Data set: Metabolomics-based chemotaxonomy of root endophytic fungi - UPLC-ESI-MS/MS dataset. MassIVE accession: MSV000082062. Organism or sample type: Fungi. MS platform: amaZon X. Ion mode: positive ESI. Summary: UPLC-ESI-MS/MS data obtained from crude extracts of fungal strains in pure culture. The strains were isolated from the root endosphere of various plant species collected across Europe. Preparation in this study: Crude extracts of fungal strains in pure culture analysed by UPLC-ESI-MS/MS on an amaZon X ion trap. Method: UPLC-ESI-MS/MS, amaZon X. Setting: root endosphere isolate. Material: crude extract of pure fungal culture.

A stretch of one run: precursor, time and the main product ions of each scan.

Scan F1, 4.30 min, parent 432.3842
373.016 (3), 386.130 (5), 396.132 (4), 397.010 (5), 403.105 (57), 404.092 (10), 413.040 (5), 414.291 (3), 415.205 (100), 416.189 (17)

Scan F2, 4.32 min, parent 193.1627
133.146 (37), 135.053 (64), 145.082 (44), 149.896 (44), 164.054 (45), 167.928 (100), 170.203 (23), 173.017 (25), 173.969 (63), 175.806 (55)

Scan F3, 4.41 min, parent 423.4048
170.078 (37), 181.049 (42), 277.034 (20), 281.100 (100), 295.047 (27), 313.002 (19), 323.065 (15), 387.182 (16), 405.160 (39), 406.134 (14)

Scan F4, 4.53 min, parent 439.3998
181.040 (72), 236.128 (31), 254.082 (30), 281.108 (90), 321.022 (29), 329.022 (47), 339.053 (32), 403.150 (29), 421.140 (100), 422.116 (27)

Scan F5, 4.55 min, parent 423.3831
170.047 (31), 181.020 (20), 277.060 (16), 281.144 (56), 294.999 (68), 312.989 (28), 323.067 (17), 387.117 (20), 405.190 (100), 406.188 (42)

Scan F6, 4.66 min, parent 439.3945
181.011 (37), 236.089 (32), 254.116 (28), 281.110 (73), 311.027 (35), 329.026 (58), 410.112 (28), 411.093 (71), 421.157 (100), 422.167 (36)

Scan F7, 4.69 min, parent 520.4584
418.892 (6), 457.008 (11), 458.064 (7), 459.108 (7), 482.951 (9), 484.007 (16), 501.184 (12), 502.055 (16), 503.200 (100), 504.230 (33)

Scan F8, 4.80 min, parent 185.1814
104.990 (20), 107.053 (13), 137.022 (41), 138.085 (10), 141.884 (41), 143.960 (18), 150.106 (19), 151.896 (18), 154.898 (100), 164.926 (9)

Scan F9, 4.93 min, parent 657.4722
486.141 (12), 487.029 (4), 504.019 (7), 621.120 (10), 621.945 (5), 622.157 (4), 623.125 (2), 639.141 (100), 640.137 (34), 641.236 (2)

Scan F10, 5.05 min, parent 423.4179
170.066 (52), 181.033 (19), 281.088 (56), 294.991 (44), 295.968 (11), 312.994 (30), 323.057 (15), 387.138 (17), 405.165 (100), 406.161 (40)

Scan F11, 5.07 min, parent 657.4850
331.064 (24), 350.046 (16), 593.056 (13), 620.948 (21), 621.246 (12), 622.979 (16), 638.012 (12), 639.134 (100), 639.921 (18), 640.198 (39)

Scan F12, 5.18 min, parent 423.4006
170.040 (47), 181.016 (24), 281.105 (46), 295.026 (32), 312.998 (15), 379.123 (14), 388.164 (20), 405.175 (100), 406.161 (33), 407.161 (18)

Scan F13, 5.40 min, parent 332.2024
138.115 (10), 179.919 (11), 180.118 (6), 276.993 (8), 296.087 (100), 297.178 (17), 312.108 (17), 313.266 (29), 314.051 (16), 314.305 (8)

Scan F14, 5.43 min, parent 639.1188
461.160 (21), 468.089 (24), 503.015 (21), 510.087 (31), 603.213 (26), 619.229 (22), 620.127 (46), 621.142 (100), 622.191 (35), 623.156 (27)

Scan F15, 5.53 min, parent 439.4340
181.030 (51), 236.062 (32), 254.088 (20), 281.133 (72), 329.030 (18), 339.088 (20), 403.160 (22), 421.168 (100), 422.127 (86), 423.148 (32)

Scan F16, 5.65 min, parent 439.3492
181.035 (42), 281.104 (53), 292.996 (22), 311.110 (23), 321.062 (31), 322.071 (22), 329.034 (26), 339.076 (32), 421.143 (100), 422.096 (33)

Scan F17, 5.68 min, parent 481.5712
228.022 (25), 353.000 (10), 371.019 (12), 442.033 (10), 444.188 (11), 449.046 (15), 462.084 (19), 463.139 (100), 464.141 (44), 465.219 (13)

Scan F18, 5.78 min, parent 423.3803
170.065 (48), 181.055 (35), 281.123 (78), 295.065 (24), 313.063 (20), 379.122 (29), 387.128 (14), 388.163 (15), 405.171 (100), 406.170 (53)

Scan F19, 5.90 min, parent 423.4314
170.076 (44), 181.002 (60), 263.072 (15), 281.098 (65), 295.032 (33), 313.028 (27), 379.131 (20), 405.189 (100), 406.125 (61), 407.102 (17)

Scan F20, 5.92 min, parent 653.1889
320.097 (36), 338.081 (65), 354.138 (100), 407.098 (33), 554.162 (49), 615.076 (36), 616.137 (44), 620.063 (33), 634.126 (34), 635.208 (36)

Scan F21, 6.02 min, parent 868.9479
398.317 (61), 399.298 (17), 400.400 (6), 560.388 (4), 706.409 (100), 707.434 (45), 708.383 (8), 722.404 (99), 723.386 (41), 724.404 (11)

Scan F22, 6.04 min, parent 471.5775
188.084 (36), 302.161 (8), 435.207 (11), 439.153 (100), 440.169 (24), 443.154 (6), 453.169 (29), 454.020 (6), 454.246 (6), 455.112 (9)

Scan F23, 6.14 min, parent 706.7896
366.366 (2), 380.331 (5), 381.307 (4), 398.293 (41), 399.246 (10), 400.339 (3), 560.348 (100), 561.338 (38), 562.310 (8), 704.508 (2)

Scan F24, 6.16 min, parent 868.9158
380.298 (7), 398.331 (29), 399.351 (9), 560.340 (4), 706.421 (93), 707.431 (38), 708.324 (9), 722.438 (100), 723.383 (38), 724.405 (12)

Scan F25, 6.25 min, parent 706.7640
380.336 (6), 398.329 (35), 399.311 (13), 559.285 (3), 560.336 (100), 561.337 (38), 562.317 (7), 667.689 (3), 669.377 (2), 704.379 (3)

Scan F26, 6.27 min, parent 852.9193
380.310 (2), 398.349 (23), 399.338 (4), 560.280 (3), 706.405 (100), 707.379 (45), 708.377 (10), 777.439 (2), 814.820 (3), 850.480 (5)

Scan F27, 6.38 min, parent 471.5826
249.061 (28), 267.070 (58), 285.058 (52), 302.066 (31), 409.158 (27), 435.154 (59), 439.154 (30), 453.208 (100), 454.149 (50), 455.212 (39)

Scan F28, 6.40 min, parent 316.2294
162.009 (60), 192.001 (43), 198.022 (17), 218.983 (18), 269.098 (66), 279.126 (33), 296.086 (39), 297.068 (97), 298.110 (100), 299.068 (25)

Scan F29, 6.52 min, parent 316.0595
161.966 (80), 165.155 (7), 191.974 (100), 198.115 (8), 269.196 (8), 279.272 (10), 284.105 (16), 296.125 (26), 298.130 (11), 302.087 (16)

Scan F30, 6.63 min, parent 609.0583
316.055 (60), 384.926 (99), 482.999 (100), 484.031 (53), 571.134 (51), 572.097 (37), 573.169 (49), 574.119 (23), 589.255 (39), 590.188 (31)

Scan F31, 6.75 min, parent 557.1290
290.096 (100), 291.076 (15), 360.139 (11), 510.134 (9), 519.973 (12), 521.177 (11), 537.159 (16), 538.130 (30), 539.180 (24), 540.137 (18)

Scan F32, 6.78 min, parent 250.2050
138.009 (34), 150.010 (100), 152.026 (11), 165.965 (7), 193.931 (5), 205.054 (5), 208.134 (8), 221.078 (5), 231.127 (12), 232.144 (20)

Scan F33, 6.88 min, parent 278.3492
145.069 (27), 159.052 (19), 177.051 (32), 187.025 (19), 204.029 (45), 205.083 (39), 218.010 (43), 228.076 (37), 246.060 (36), 247.041 (100)

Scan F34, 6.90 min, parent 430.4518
177.039 (17), 258.062 (6), 301.970 (14), 314.049 (12), 328.057 (10), 330.062 (23), 394.130 (86), 395.128 (23), 412.152 (100), 413.140 (45)

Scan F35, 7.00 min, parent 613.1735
268.036 (18), 269.148 (11), 279.760 (11), 280.090 (25), 328.103 (100), 329.117 (12), 349.033 (13), 350.106 (25), 595.226 (23), 596.203 (15)

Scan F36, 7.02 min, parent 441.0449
283.183 (8), 311.148 (8), 325.210 (13), 393.322 (7), 403.200 (7), 405.230 (14), 421.201 (28), 422.165 (12), 423.220 (100), 424.213 (29)

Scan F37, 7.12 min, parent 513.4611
317.107 (18), 318.162 (4), 329.168 (6), 387.157 (100), 388.184 (20), 389.224 (3), 443.121 (9), 444.145 (4), 455.231 (3), 495.205 (3)

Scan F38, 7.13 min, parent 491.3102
329.114 (5), 347.154 (100), 348.169 (32), 365.144 (20), 391.161 (2), 446.079 (3), 472.154 (5), 473.216 (9), 474.268 (2), 475.123 (3)

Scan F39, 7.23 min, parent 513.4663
317.064 (15), 387.151 (100), 388.130 (21), 403.169 (6), 404.176 (8), 443.187 (9), 455.165 (12), 494.177 (13), 495.214 (14), 496.165 (8)

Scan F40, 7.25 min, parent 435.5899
179.120 (38), 277.129 (28), 295.065 (18), 363.148 (39), 374.107 (19), 389.241 (23), 399.168 (31), 400.126 (17), 407.207 (42), 417.199 (100)

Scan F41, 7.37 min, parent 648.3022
280.852 (6), 333.921 (13), 334.946 (12), 351.848 (6), 362.922 (11), 364.951 (22), 390.922 (9), 391.901 (100), 392.927 (21), 415.049 (8)

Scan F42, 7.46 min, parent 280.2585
120.074 (3), 148.012 (5), 149.990 (3), 153.051 (11), 180.027 (100), 181.036 (10), 182.030 (11), 248.028 (3), 249.037 (3), 252.091 (3)

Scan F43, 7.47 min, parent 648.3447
311.943 (6), 331.965 (5), 333.927 (8), 334.903 (22), 335.969 (5), 361.932 (11), 362.915 (6), 364.949 (20), 391.931 (100), 392.958 (34)

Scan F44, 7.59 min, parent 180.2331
120.028 (100), 123.103 (6), 148.064 (48), 149.022 (10), 150.000 (7), 153.010 (77), 164.972 (36)

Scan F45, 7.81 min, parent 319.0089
133.953 (11), 159.959 (48), 161.010 (10), 190.011 (7), 231.128 (7), 259.053 (17), 270.048 (12), 287.040 (100), 288.051 (32), 290.053 (30)

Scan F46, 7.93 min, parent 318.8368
159.984 (8), 161.953 (19), 189.969 (30), 259.052 (7), 287.106 (24), 288.019 (12), 289.112 (10), 290.053 (100), 300.088 (7), 301.116 (13)

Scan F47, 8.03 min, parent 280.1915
120.077 (3), 148.057 (5), 153.020 (11), 154.056 (3), 180.016 (100), 181.016 (3), 182.029 (14), 248.022 (3), 249.076 (4), 252.136 (4)

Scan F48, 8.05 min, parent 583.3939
179.994 (14), 280.091 (33), 298.095 (100), 299.112 (12), 447.155 (19), 449.190 (18), 529.232 (14), 547.223 (35), 548.222 (8), 565.218 (31)

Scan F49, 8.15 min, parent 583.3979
280.149 (38), 298.113 (94), 383.147 (34), 447.164 (27), 524.237 (100), 525.245 (23), 547.252 (45), 564.080 (21), 565.184 (42), 566.233 (19)

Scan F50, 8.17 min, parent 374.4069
156.076 (14), 158.100 (16), 184.058 (9), 185.065 (12), 202.067 (85), 203.029 (64), 204.040 (16), 356.357 (8), 357.102 (100), 358.091 (17)

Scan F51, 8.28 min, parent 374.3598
158.043 (29), 202.055 (44), 203.090 (79), 245.018 (27), 337.039 (20), 341.153 (35), 355.153 (73), 356.135 (23), 357.095 (100), 358.095 (24)

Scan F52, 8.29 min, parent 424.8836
195.065 (25), 211.113 (18), 243.122 (19), 251.094 (28), 267.171 (26), 269.122 (23), 283.167 (25), 405.238 (91), 406.234 (37), 407.264 (100)

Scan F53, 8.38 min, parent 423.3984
277.190 (53), 295.070 (96), 295.982 (27), 325.195 (27), 351.115 (100), 367.334 (24), 369.106 (50), 388.207 (25), 389.075 (24), 405.237 (25)

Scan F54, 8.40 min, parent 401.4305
111.016 (3), 129.030 (13), 183.054 (7), 201.062 (100), 202.075 (6), 311.052 (13), 329.113 (35), 330.041 (7), 331.038 (3), 383.146 (11)

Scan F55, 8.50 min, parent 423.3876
227.116 (29), 243.080 (17), 265.088 (20), 281.195 (15), 353.179 (17), 365.171 (11), 387.189 (15), 403.316 (13), 405.219 (100), 406.207 (38)

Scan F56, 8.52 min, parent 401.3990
156.020 (12), 183.053 (10), 201.066 (100), 202.106 (20), 311.062 (19), 329.074 (20), 337.245 (10), 341.160 (10), 382.212 (22), 383.112 (30)

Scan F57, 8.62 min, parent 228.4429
127.116 (33), 135.047 (89), 155.053 (19), 180.960 (17), 182.084 (95), 186.803 (32), 188.897 (23), 190.178 (19), 208.232 (32), 209.111 (100)

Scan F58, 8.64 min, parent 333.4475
131.053 (66), 179.991 (41), 220.995 (100), 247.015 (79), 283.898 (34), 288.986 (40), 297.180 (53), 310.678 (98), 314.186 (68), 315.167 (52)

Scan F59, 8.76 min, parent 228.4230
143.046 (59), 181.057 (87), 182.022 (100), 209.143 (74), 210.991 (64), 220.928 (77)

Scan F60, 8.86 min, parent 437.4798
147.034 (9), 238.096 (7), 242.992 (5), 281.035 (6), 283.165 (5), 303.093 (100), 304.015 (13), 349.172 (6), 377.051 (7), 421.126 (13)

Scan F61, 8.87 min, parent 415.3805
119.081 (100), 120.088 (12), 127.041 (8), 133.039 (18), 259.031 (9), 277.042 (17), 279.003 (8), 295.026 (38), 397.154 (25), 398.142 (4)

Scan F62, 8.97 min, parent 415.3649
119.111 (100), 120.061 (9), 127.011 (12), 133.032 (16), 247.019 (13), 277.041 (11), 279.047 (8), 295.008 (31), 397.160 (20), 398.276 (5)

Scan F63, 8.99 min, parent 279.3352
127.085 (89), 135.096 (58), 149.148 (34), 153.067 (53), 163.096 (35), 180.040 (55), 221.104 (32), 243.133 (37), 259.191 (73), 261.178 (100)

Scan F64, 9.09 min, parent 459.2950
189.047 (4), 207.047 (8), 283.152 (5), 325.139 (4), 415.175 (4), 423.269 (21), 424.256 (8), 439.278 (3), 441.234 (100), 442.229 (22)

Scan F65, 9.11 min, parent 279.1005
135.068 (33), 149.102 (29), 161.073 (22), 175.087 (18), 180.024 (100), 189.051 (20), 207.160 (19), 235.095 (20), 241.177 (44), 259.121 (37)

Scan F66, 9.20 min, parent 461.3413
189.079 (5), 207.087 (9), 283.102 (5), 285.139 (7), 299.140 (3), 383.277 (6), 425.289 (32), 426.306 (11), 443.264 (100), 444.285 (28)

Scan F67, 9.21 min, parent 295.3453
125.076 (7), 157.073 (8), 159.071 (7), 161.062 (13), 175.032 (9), 231.192 (8), 241.134 (16), 259.161 (20), 277.171 (100), 278.192 (9)

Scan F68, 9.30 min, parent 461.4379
207.097 (11), 283.137 (5), 285.146 (5), 299.100 (5), 425.289 (32), 426.280 (13), 441.299 (11), 442.254 (10), 443.283 (100), 444.267 (38)

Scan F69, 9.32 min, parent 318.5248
264.183 (2), 265.193 (6), 270.241 (4), 282.254 (47), 283.252 (16), 299.146 (3), 300.289 (100), 301.298 (18)

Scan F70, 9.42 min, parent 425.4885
211.130 (67), 265.130 (11), 269.128 (74), 270.195 (12), 283.096 (15), 337.220 (16), 379.334 (11), 395.283 (10), 407.249 (100), 408.239 (19)

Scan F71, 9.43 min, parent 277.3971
121.104 (30), 135.096 (46), 147.042 (27), 149.033 (33), 207.028 (30), 217.210 (51), 221.143 (23), 231.175 (34), 241.150 (85), 259.121 (100)

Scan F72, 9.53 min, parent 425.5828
211.101 (22), 267.108 (18), 269.149 (29), 283.175 (17), 285.137 (19), 337.241 (35), 389.290 (16), 396.277 (50), 407.254 (100), 408.232 (33)

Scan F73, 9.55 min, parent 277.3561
121.058 (65), 135.136 (57), 147.082 (80), 159.109 (65), 161.122 (86), 173.063 (61), 239.143 (68), 241.116 (72), 257.166 (88), 259.193 (100)

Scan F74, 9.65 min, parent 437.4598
303.053 (93), 373.288 (21), 391.218 (24), 393.176 (13), 401.248 (16), 403.164 (15), 418.173 (41), 419.219 (100), 420.261 (45), 421.217 (29)

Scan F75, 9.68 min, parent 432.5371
176.050 (67), 304.981 (18), 318.085 (32), 400.259 (21), 401.199 (40), 402.178 (100), 403.189 (19), 413.195 (54), 414.195 (43), 415.203 (58)

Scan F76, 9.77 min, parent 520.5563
184.020 (100), 185.040 (2), 502.294 (77), 503.302 (22), 504.318 (3)

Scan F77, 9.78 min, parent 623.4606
369.104 (45), 423.169 (100), 424.194 (18), 441.165 (14), 477.201 (40), 495.226 (46), 551.165 (63), 552.170 (17), 569.160 (61), 570.175 (15)

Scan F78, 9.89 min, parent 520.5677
184.027 (43), 185.052 (5), 331.168 (4), 365.095 (6), 431.262 (4), 432.261 (4), 461.177 (5), 502.298 (100), 503.291 (33), 504.286 (9)

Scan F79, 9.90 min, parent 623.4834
369.129 (41), 423.191 (100), 477.197 (40), 478.223 (24), 495.283 (43), 496.179 (24), 551.250 (51), 569.184 (85), 604.242 (23), 605.191 (27)

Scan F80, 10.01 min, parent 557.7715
279.221 (20), 503.305 (26), 521.388 (87), 522.389 (32), 523.203 (21), 538.212 (39), 538.390 (16), 539.319 (100), 540.333 (42), 541.361 (21)

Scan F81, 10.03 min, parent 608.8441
332.113 (100), 333.182 (84), 453.150 (47), 494.197 (54), 499.155 (81), 539.172 (46), 580.364 (67), 589.293 (71), 590.308 (72), 591.254 (66)

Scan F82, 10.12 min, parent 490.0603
256.051 (5), 292.128 (3), 316.122 (3), 436.301 (16), 437.282 (9), 454.301 (91), 455.275 (30), 470.326 (3), 472.291 (100), 473.265 (33)

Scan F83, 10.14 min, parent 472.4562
230.036 (2), 236.106 (5), 316.160 (2), 342.121 (3), 346.131 (3), 436.272 (11), 437.244 (4), 454.319 (100), 455.295 (30), 456.250 (7)

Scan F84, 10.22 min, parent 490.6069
292.102 (4), 316.070 (4), 436.232 (11), 437.286 (9), 454.245 (71), 455.277 (29), 456.259 (5), 472.265 (100), 473.277 (30), 474.213 (5)

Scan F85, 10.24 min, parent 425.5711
209.077 (63), 227.123 (19), 243.066 (45), 244.093 (75), 245.105 (51), 249.132 (19), 267.116 (100), 268.171 (21), 285.136 (72), 407.231 (43)

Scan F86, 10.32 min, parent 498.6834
236.126 (12), 480.335 (100), 481.319 (30), 482.384 (8)

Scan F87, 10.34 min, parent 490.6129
256.013 (4), 292.018 (4), 436.234 (16), 437.266 (5), 454.266 (77), 455.288 (29), 456.211 (7), 472.242 (100), 473.245 (27), 474.278 (3)

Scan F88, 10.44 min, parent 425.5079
184.147 (24), 283.121 (19), 301.120 (16), 337.122 (14), 377.221 (11), 379.209 (22), 380.274 (13), 389.257 (15), 407.241 (100), 408.250 (17)

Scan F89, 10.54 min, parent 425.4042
184.175 (32), 267.140 (30), 269.134 (31), 339.950 (42), 367.928 (57), 369.238 (45), 405.274 (31), 407.261 (100), 408.258 (35), 409.283 (38)

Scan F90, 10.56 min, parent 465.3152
301.106 (97), 385.275 (32), 405.286 (31), 410.039 (36), 422.064 (45), 445.281 (80), 446.242 (55), 447.296 (100), 448.245 (55), 449.258 (51)

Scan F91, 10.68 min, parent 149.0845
128.991 (51), 130.933 (100)

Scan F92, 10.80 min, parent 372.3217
116.106 (71), 282.214 (42), 283.185 (49), 300.250 (100), 301.246 (22), 310.306 (46), 311.249 (10), 336.202 (12), 354.305 (36), 355.196 (12)

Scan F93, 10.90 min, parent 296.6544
147.043 (17), 159.116 (10), 183.038 (78), 189.007 (7), 231.116 (8), 243.177 (9), 250.959 (9), 261.137 (31), 277.185 (67), 279.206 (100)

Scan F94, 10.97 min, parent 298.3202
138.990 (26), 142.053 (17), 169.022 (13), 179.991 (30), 183.088 (70), 183.928 (16), 278.840 (24), 279.196 (100), 280.166 (47), 281.113 (25)

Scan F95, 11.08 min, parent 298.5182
169.115 (7), 180.010 (66), 183.072 (16), 197.091 (10), 230.084 (6), 237.084 (7), 239.118 (11), 279.178 (54), 280.055 (100), 281.076 (17)

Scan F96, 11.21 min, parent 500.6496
236.128 (10), 482.374 (100), 483.324 (27), 484.317 (6)

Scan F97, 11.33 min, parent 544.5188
175.121 (13), 187.147 (6), 377.284 (100), 378.310 (28), 379.305 (5), 393.233 (22), 394.288 (5), 411.304 (10), 412.249 (4), 510.302 (6)

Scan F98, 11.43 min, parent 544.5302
175.068 (12), 377.273 (100), 378.314 (26), 393.312 (13), 411.254 (20), 525.183 (7), 526.193 (7), 527.293 (6), 528.215 (6), 529.208 (8)

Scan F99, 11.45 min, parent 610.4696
480.396 (33), 481.328 (7), 482.252 (5), 482.561 (3), 498.332 (100), 499.372 (27), 500.384 (7), 509.242 (2), 591.365 (3), 593.237 (4)

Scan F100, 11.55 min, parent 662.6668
218.066 (13), 236.037 (5), 336.120 (92), 337.179 (21), 354.094 (9), 449.210 (36), 450.237 (8), 549.249 (100), 550.231 (19), 551.258 (5)

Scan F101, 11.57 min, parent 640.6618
186.066 (11), 196.104 (100), 197.144 (10), 214.101 (61), 215.129 (6), 427.167 (28), 428.170 (9), 445.136 (7), 527.257 (34), 528.249 (19)

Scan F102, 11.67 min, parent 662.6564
218.090 (13), 236.075 (5), 336.148 (93), 337.156 (17), 354.142 (11), 449.244 (33), 450.197 (9), 549.232 (100), 550.243 (31), 551.234 (3)

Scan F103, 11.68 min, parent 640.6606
196.143 (100), 197.070 (12), 214.099 (57), 215.086 (10), 427.233 (37), 428.243 (6), 444.804 (5), 527.239 (39), 528.280 (13), 612.301 (20)

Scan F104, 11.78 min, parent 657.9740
459.237 (7), 638.473 (25), 639.436 (10), 640.305 (100), 641.295 (39), 642.299 (9)

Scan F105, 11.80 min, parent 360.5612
203.116 (2), 223.116 (2), 268.246 (100), 269.295 (15), 286.274 (2), 329.174 (3), 341.133 (3), 341.344 (3), 342.239 (2), 350.116 (2)

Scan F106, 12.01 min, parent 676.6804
218.078 (14), 336.130 (89), 337.181 (17), 350.132 (52), 354.132 (15), 449.239 (15), 463.237 (25), 549.273 (43), 563.259 (100), 564.273 (28)

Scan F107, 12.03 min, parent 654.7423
196.081 (88), 197.135 (18), 210.107 (100), 214.133 (46), 228.075 (19), 427.210 (24), 441.250 (20), 527.225 (31), 541.257 (49), 626.266 (17)

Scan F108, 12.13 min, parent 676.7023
218.058 (11), 336.124 (86), 337.132 (20), 350.178 (46), 449.277 (13), 463.227 (39), 549.265 (46), 550.282 (13), 563.252 (100), 564.241 (28)

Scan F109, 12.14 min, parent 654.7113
196.105 (68), 210.098 (100), 211.167 (14), 214.084 (38), 228.149 (20), 441.247 (24), 527.312 (20), 541.242 (25), 542.240 (11), 626.318 (16)

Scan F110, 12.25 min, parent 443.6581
327.292 (14), 361.255 (13), 407.223 (32), 408.267 (19), 409.224 (17), 423.341 (31), 424.317 (51), 425.318 (100), 426.237 (32), 427.276 (38)

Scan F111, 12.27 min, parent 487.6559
305.094 (30), 315.111 (35), 440.366 (27), 443.280 (54), 451.369 (25), 468.259 (100), 469.308 (85), 470.291 (98), 471.125 (29), 478.666 (26)

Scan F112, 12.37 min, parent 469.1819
299.146 (16), 312.304 (12), 325.176 (100), 326.082 (11), 343.188 (24), 354.926 (16), 410.194 (16), 423.266 (22), 449.267 (13), 451.276 (16)

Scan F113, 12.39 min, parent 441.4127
265.180 (22), 301.264 (24), 314.229 (9), 315.181 (33), 316.165 (14), 409.320 (10), 423.248 (22), 424.187 (9), 425.314 (100), 426.312 (29)

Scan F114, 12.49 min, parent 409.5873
199.166 (10), 211.118 (71), 212.124 (10), 245.154 (8), 251.118 (22), 267.170 (10), 269.142 (100), 270.113 (18), 285.101 (9), 391.254 (25)

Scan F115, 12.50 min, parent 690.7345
232.111 (23), 336.152 (46), 337.138 (14), 350.138 (100), 351.162 (24), 463.205 (22), 563.244 (99), 564.273 (34), 577.257 (64), 578.259 (15)

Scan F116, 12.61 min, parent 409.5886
199.120 (7), 211.118 (63), 212.080 (11), 251.091 (11), 267.136 (12), 269.143 (100), 270.164 (23), 285.157 (10), 321.200 (9), 391.254 (33)

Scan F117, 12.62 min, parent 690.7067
336.114 (47), 350.164 (100), 351.141 (22), 463.213 (32), 477.231 (15), 524.240 (17), 525.339 (17), 563.247 (93), 564.242 (17), 577.221 (54)

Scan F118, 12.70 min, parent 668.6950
196.049 (20), 210.108 (100), 228.131 (35), 337.178 (47), 338.095 (17), 339.096 (12), 441.207 (12), 455.270 (12), 541.216 (21), 555.335 (13)
